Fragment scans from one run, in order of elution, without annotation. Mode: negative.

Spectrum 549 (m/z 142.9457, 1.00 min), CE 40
126.0722 [100]
110.7997 [87]
102.8155 [85]
64.0613 [88]
63.6411 [82]
55.6687 [84]
55.3035 [97]
51.7508 [85]

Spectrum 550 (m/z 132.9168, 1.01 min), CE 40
103.3690 [95]
88.4365 [95]
82.0555 [100]
77.7319 [92]
69.3893 [92]
54.1483 [80]

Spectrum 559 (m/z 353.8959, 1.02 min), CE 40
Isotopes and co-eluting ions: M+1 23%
300.9950 [66]
215.1662 [54]
215.1147 [100]
183.9130 [71]
119.0827 [52]
63.0403 [50]

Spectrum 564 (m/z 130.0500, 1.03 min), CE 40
103.6321 [100]
62.0255 [89]
52.3253 [86]

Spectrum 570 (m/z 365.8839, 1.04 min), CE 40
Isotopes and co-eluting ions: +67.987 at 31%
301.0024 [28]
273.2066 [26]
235.9319 [35]
220.1431 [100]
201.9549 [27]
174.9575 [28]
158.9617 [26]
109.9847 [26]

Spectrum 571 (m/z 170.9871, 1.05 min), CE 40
170.9899 [11]
151.0016 [2]
142.9931 [4]
142.9455 [43]
140.8998 [2]
127.0765 [4]
126.9958 [4]
126.9529 [16]
126.9129 [2]
126.8800 [100]
125.8732 [3]
114.9506 [37]
112.9855 [4]
104.9959 [8]
103.0403 [2]
103.0000 [2]
102.9568 [7]
101.9201 [2]
99.0083 [4]
98.9555 [35]
96.9410 [7]
71.0134 [2]

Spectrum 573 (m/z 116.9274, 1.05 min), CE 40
116.9273 [100]
99.9249 [19]
65.8289 [12]
62.4068 [21]
62.1725 [11]
58.1192 [11]
54.4404 [12]
54.1421 [12]

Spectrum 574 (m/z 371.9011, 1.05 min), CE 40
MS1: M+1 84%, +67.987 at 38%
300.9930 [33]
219.2436 [100]
181.9604 [19]
113.9020 [18]

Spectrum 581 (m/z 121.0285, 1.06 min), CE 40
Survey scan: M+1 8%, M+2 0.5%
121.0284 [100]
103.8661 [4]
103.1634 [5]
84.1650 [4]
72.5252 [4]
62.8188 [4]
62.3434 [4]
51.7012 [4]
50.8932 [4]

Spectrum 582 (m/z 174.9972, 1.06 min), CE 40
160.9762 [2]
146.9892 [1]
146.9603 [100]
118.9652 [30]
102.9701 [1]

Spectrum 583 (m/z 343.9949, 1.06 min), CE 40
343.9984 [100]
301.0017 [83]
215.2409 [85]
151.9094 [52]
80.0294 [59]

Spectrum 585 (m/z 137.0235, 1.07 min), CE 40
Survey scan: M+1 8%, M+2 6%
117.5559 [85]
116.8466 [83]
85.0555 [78]
74.2920 [81]
62.3604 [100]

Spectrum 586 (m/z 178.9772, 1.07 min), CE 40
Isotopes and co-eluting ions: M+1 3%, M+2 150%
178.9794 [33]
164.0119 [3]
161.0459 [2]
151.0766 [1]
151.0409 [3]
150.9530 [17]
145.0482 [2]
136.0173 [3]
134.9869 [100]
122.9582 [6]
122.8947 [2]
110.9849 [3]
109.0298 [1]
94.9928 [1]
92.9954 [2]
90.9969 [41]
90.9242 [3]
89.0239 [2]
87.0080 [2]
71.0129 [2]
59.0130 [3]

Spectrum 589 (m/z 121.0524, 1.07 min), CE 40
51.7684 [100]

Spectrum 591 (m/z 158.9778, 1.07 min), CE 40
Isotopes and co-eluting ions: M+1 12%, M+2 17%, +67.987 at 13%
158.9774 [7]
130.9825 [100]
130.9589 [1]
114.9875 [7]
102.9875 [35]
86.9926 [11]
70.9976 [3]

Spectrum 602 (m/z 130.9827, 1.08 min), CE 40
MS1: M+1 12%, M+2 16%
129.1679 [96]
129.1132 [75]
126.8460 [86]
110.1395 [100]
91.9478 [81]
85.0714 [78]
81.9055 [73]
78.0602 [81]
77.0232 [76]
76.8923 [83]
72.0508 [75]
66.9378 [72]
66.8966 [67]
64.9331 [61]
64.8962 [87]
60.9364 [79]
56.0496 [82]
55.0000 [74]
54.9025 [82]
54.0053 [72]
50.0577 [87]

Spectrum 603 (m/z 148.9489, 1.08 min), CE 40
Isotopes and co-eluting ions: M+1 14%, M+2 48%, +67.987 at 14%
122.2526 [77]
97.5229 [76]
62.3761 [100]
59.9382 [70]

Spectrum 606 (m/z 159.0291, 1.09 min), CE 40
130.9827 [100]
130.9584 [1]
114.9877 [15]
102.9876 [28]
86.9927 [15]
70.9978 [8]

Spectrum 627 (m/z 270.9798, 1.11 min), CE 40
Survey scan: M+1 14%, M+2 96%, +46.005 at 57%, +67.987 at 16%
270.9798 [56]
242.9873 [17]
242.8920 [4]
226.9927 [12]
226.8952 [8]
224.8766 [8]
216.9706 [9]
214.8954 [11]
196.8820 [5]
188.9748 [9]
158.9790 [7]
156.9986 [100]
156.9637 [5]
156.8959 [6]
145.1128 [4]
138.8912 [6]
130.9836 [10]
129.0035 [79]
114.9888 [5]
113.0094 [5]

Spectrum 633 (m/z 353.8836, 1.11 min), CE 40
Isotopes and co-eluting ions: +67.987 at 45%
325.8954 [33]
325.6916 [11]
301.0084 [24]
300.9743 [24]
250.1544 [12]
241.9058 [17]
228.9330 [15]
217.1592 [100]

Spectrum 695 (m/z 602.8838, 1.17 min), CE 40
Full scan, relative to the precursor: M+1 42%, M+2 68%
508.5768 [29]
449.0993 [29]
351.7050 [31]
300.9905 [100]
273.2561 [29]
253.9769 [33]
174.9570 [41]
171.0073 [27]
107.9206 [27]

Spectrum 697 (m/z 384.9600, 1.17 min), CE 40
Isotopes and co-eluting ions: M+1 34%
300.9977 [19]
270.9800 [100]
270.9495 [12]
242.9867 [21]
226.9931 [34]
214.7702 [19]
200.9747 [9]
175.0842 [8]
156.9984 [77]
129.0031 [45]
97.0601 [9]
88.0003 [9]
65.0734 [9]

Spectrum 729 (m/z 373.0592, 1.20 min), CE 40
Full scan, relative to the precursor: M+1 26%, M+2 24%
300.9920 [15]
288.9371 [46]
259.0824 [18]
231.0856 [10]
215.9466 [12]
215.9210 [40]
185.0333 [5]
174.9554 [53]
170.0316 [4]
158.9777 [100]
146.9599 [26]
130.9826 [61]
128.9596 [10]
120.9278 [17]
118.9299 [9]
114.9889 [14]
102.9883 [7]
86.9929 [9]
70.9984 [5]

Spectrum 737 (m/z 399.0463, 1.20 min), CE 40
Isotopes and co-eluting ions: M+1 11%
399.0466 [62]
300.9961 [20]
228.9672 [10]
215.8245 [6]
214.8399 [24]
214.8135 [44]
171.0056 [100]
160.9766 [13]
158.9790 [7]
152.9966 [16]
145.0987 [6]
132.9812 [9]
78.9578 [97]

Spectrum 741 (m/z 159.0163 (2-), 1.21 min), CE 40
131.9836 [2]
131.0060 [1]
130.9826 [100]
114.9876 [35]
102.9876 [19]
86.9927 [18]
70.9977 [9]

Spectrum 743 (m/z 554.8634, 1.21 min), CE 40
534.4908 [17]
416.7599 [18]
354.8445 [18]
302.8411 [34]
300.9909 [47]
278.2909 [18]
252.9116 [18]
226.2239 [16]
216.1511 [60]
216.1250 [100]
170.7983 [16]
132.9801 [18]
130.9579 [38]
128.9601 [45]
63.9713 [17]

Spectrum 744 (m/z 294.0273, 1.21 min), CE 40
269.8612 [61]
248.0272 [90]
215.7975 [67]
204.0320 [100]
102.1216 [65]
85.9931 [62]

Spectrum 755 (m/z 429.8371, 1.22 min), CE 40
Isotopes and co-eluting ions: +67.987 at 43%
300.9869 [58]
261.9167 [32]
250.2472 [14]
216.1035 [43]
216.0805 [100]
216.0592 [26]
214.2620 [67]
193.9281 [45]
150.9051 [15]
149.9382 [50]
147.9215 [16]
108.9908 [14]

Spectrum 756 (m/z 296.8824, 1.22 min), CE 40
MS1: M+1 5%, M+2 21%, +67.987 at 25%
128.9586 [100]

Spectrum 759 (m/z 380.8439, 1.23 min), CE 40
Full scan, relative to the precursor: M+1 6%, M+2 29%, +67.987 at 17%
300.9736 [1]
214.7986 [2]
214.0063 [4]
213.9821 [6]
212.9206 [6]
128.9586 [100]
128.9295 [1]

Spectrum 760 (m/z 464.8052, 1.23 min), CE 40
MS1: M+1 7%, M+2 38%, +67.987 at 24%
300.9773 [3]
296.8816 [5]
214.0071 [1]
213.9646 [2]
212.9205 [12]
128.9586 [100]

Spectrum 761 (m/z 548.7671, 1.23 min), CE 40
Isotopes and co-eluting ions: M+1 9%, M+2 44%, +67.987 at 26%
300.9824 [4]
296.8817 [23]
212.9203 [15]
128.9584 [100]
128.9366 [2]

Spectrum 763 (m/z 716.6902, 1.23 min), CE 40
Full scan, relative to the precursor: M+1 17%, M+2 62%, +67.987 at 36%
711.6378 [22]
300.9789 [44]
296.8857 [46]
268.9735 [18]
231.0924 [19]
128.9603 [100]
54.0466 [17]

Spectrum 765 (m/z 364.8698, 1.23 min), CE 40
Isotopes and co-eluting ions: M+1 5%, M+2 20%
218.2702 [1]
196.9465 [10]
128.9585 [18]
112.9845 [100]

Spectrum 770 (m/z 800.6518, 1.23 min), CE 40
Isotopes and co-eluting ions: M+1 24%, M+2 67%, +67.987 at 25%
709.7594 [13]
709.6243 [36]
300.9895 [100]
300.9601 [11]
296.8856 [25]
156.1188 [11]
139.1122 [12]
132.9203 [12]
128.9600 [40]
77.9999 [11]
69.0097 [10]

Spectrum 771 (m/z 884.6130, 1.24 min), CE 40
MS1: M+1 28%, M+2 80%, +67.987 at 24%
710.5838 [16]
710.4463 [23]
392.7086 [18]
334.1534 [15]
320.3968 [15]
300.9950 [100]
277.7590 [17]
137.9652 [15]
128.9598 [44]
96.0201 [15]
79.1033 [14]
63.0257 [15]

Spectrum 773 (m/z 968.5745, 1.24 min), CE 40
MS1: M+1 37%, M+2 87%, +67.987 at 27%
876.9667 [41]
709.8331 [68]
564.6828 [29]
528.9481 [34]
380.8484 [40]
363.1692 [34]
301.0145 [77]
300.9712 [100]
296.8862 [53]
288.9897 [28]
160.0898 [32]
159.1387 [26]
128.9603 [79]

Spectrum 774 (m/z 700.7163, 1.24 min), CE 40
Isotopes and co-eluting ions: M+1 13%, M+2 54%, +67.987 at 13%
453.3300 [24]
301.0123 [100]
300.9685 [95]
280.9119 [45]
212.9233 [26]
128.9603 [44]
112.9857 [91]
52.9196 [27]

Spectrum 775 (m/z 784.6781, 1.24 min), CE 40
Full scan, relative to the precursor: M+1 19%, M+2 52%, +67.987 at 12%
709.6732 [40]
649.1122 [17]
384.1815 [17]
301.0186 [26]
300.9768 [100]
280.9127 [24]
187.0909 [15]
128.9604 [20]
112.9856 [39]

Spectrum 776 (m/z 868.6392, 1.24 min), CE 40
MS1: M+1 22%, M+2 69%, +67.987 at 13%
846.3766 [15]
710.8425 [18]
654.9973 [18]
301.0170 [34]
300.9751 [100]
112.9854 [17]

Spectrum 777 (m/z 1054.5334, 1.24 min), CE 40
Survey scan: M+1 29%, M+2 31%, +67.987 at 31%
760.7020 [11]
710.9622 [30]
571.7156 [13]
509.8933 [11]
503.0031 [10]
474.8214 [11]
354.7392 [11]
306.0880 [9]
301.9424 [11]
300.9829 [100]
192.0952 [10]
158.9559 [10]
130.8944 [9]
128.9594 [18]
78.8832 [10]

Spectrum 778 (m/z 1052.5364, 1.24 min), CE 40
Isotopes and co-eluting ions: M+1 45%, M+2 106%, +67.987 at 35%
300.9989 [100]
169.3637 [17]
133.8532 [17]
128.9595 [35]
126.6798 [17]
116.4333 [16]
115.3211 [20]
102.2822 [14]
92.4123 [15]
76.1572 [15]
72.7147 [14]

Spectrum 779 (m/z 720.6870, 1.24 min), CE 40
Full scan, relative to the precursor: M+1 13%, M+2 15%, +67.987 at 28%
339.1210 [31]
300.9925 [100]
271.3282 [31]
131.0466 [55]
128.9596 [68]
127.1350 [28]
87.9945 [31]
55.9498 [30]

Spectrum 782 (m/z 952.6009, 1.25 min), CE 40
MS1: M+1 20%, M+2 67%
714.8028 [29]
437.1694 [29]
307.6763 [27]
300.9860 [36]
220.0362 [100]
219.9917 [28]
70.9187 [28]

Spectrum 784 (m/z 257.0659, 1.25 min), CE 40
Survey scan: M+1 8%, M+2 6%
173.1038 [80]
156.0772 [5]
131.0817 [100]
131.0584 [1]
114.0551 [2]

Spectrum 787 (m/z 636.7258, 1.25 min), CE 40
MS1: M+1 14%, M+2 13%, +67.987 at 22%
547.9578 [26]
301.0087 [100]
300.9664 [50]
271.2710 [29]
215.0102 [34]
173.0857 [28]
131.0464 [76]
128.9599 [29]

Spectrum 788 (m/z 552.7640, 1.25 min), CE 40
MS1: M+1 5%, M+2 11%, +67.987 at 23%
460.2829 [4]
403.2710 [4]
343.2418 [4]
301.0022 [19]
298.8813 [6]
224.8179 [4]
217.0076 [5]
215.0080 [34]
131.0453 [100]
130.9579 [17]
128.9585 [57]
114.0196 [14]
113.0347 [27]
80.0297 [4]

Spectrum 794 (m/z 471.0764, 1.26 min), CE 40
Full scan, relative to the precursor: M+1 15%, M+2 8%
341.1098 [30]
302.8519 [3]
301.0019 [3]
287.0110 [2]
239.1470 [2]
218.2320 [3]
218.2061 [8]
179.0571 [6]
131.0460 [4]
128.9586 [100]
108.9014 [2]
98.0351 [2]
89.0237 [4]
77.0261 [2]
71.0130 [2]
59.0131 [4]

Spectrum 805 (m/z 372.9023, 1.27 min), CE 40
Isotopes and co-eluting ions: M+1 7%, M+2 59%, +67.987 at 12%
301.0164 [11]
300.9750 [20]
298.9967 [9]
204.9784 [32]
181.0739 [7]
140.9183 [11]
131.0453 [100]
128.9594 [12]
127.9002 [6]
124.0323 [6]
120.9284 [28]
118.9297 [36]
114.0198 [15]
113.0348 [31]
81.1167 [5]
78.9584 [11]

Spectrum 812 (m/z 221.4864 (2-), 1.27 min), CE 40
411.6962 [10]
300.9896 [11]
295.9011 [8]
240.6720 [8]
218.0073 [10]
217.9697 [16]
193.3239 [8]
185.6197 [10]
185.4357 [9]
175.0107 [19]
161.9037 [37]
156.3174 [8]
154.0633 [9]
147.5955 [8]
145.0612 [100]
134.0270 [54]
127.0509 [16]
122.4070 [8]
120.0127 [35]
101.0244 [11]
78.9583 [14]
59.0131 [9]

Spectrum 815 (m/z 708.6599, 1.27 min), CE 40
664.0269 [11]
655.4597 [11]
593.7454 [12]
474.2418 [11]
431.4308 [11]
399.0680 [11]
300.9736 [29]
254.9067 [10]
244.1660 [10]
214.0292 [100]
214.0032 [57]
108.9017 [17]

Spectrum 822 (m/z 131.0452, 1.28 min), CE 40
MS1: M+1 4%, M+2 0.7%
121.4358 [86]
94.8051 [72]
76.8750 [82]
62.3479 [100]

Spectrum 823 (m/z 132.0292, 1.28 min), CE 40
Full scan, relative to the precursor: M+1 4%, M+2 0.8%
88.0398 [82]
85.9894 [71]
80.1668 [71]
62.3704 [100]

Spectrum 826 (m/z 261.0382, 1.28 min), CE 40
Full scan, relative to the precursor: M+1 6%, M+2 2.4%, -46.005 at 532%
261.0379 [100]
214.0670 [10]
181.0709 [1]
112.8952 [12]
110.8980 [44]
108.9009 [16]
96.9685 [93]
96.9591 [19]
78.9579 [79]

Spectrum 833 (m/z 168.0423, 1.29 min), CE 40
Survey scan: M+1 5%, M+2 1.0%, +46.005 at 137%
168.0450 [9]
96.9589 [5]
78.9579 [100]

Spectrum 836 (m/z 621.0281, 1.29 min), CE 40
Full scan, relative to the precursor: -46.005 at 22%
300.9903 [25]
217.3954 [100]
195.3191 [13]
108.9020 [25]
75.6794 [14]
59.9223 [11]
56.4886 [12]
55.5251 [16]

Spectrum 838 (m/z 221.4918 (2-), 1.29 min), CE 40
300.9845 [13]
216.9092 [40]
190.9979 [7]
169.0475 [12]
161.9062 [14]
147.0503 [18]
146.0448 [100]
145.0609 [78]
134.0272 [31]
131.0357 [14]
128.0342 [30]
127.0511 [11]
120.0130 [22]
113.0022 [14]
109.0407 [7]
102.0560 [20]
101.0239 [10]
92.9958 [16]
85.0283 [26]
78.9587 [20]
71.0129 [10]
62.3810 [9]

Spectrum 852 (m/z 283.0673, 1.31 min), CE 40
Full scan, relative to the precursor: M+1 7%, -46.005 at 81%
283.0674 [100]
207.0536 [8]
193.0348 [74]
163.0241 [44]
154.0634 [9]
147.0497 [7]
133.0131 [21]
131.0355 [6]
125.0241 [5]
113.0235 [27]
112.8968 [6]
108.9020 [10]
103.0035 [9]
101.0232 [38]
99.0083 [6]
89.0233 [25]
85.0284 [19]
83.0132 [6]
73.0290 [12]
72.9920 [49]
71.0127 [34]
59.0126 [31]

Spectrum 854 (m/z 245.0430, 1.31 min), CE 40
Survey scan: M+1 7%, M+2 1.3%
245.0432 [100]
171.0057 [32]
152.9950 [73]
152.9654 [1]
150.9795 [1]
96.9685 [5]
78.9579 [55]

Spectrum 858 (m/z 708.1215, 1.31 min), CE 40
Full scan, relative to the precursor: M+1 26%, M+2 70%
300.9809 [40]
215.0118 [34]
214.9855 [100]
108.9018 [44]
59.0372 [12]
58.0724 [12]

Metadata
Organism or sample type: Triticum aestivum
Mass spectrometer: Thermo Q Exactive HF-X Orbitrap
Preparation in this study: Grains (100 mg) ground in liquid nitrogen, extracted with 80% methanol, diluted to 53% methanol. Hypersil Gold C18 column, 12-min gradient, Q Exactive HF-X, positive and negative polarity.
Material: grain
Extract: 80% methanol
Method: negative polarity, C18
Strain: Zhengmai 7698
Run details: cultivar: ZM7698
Dataset: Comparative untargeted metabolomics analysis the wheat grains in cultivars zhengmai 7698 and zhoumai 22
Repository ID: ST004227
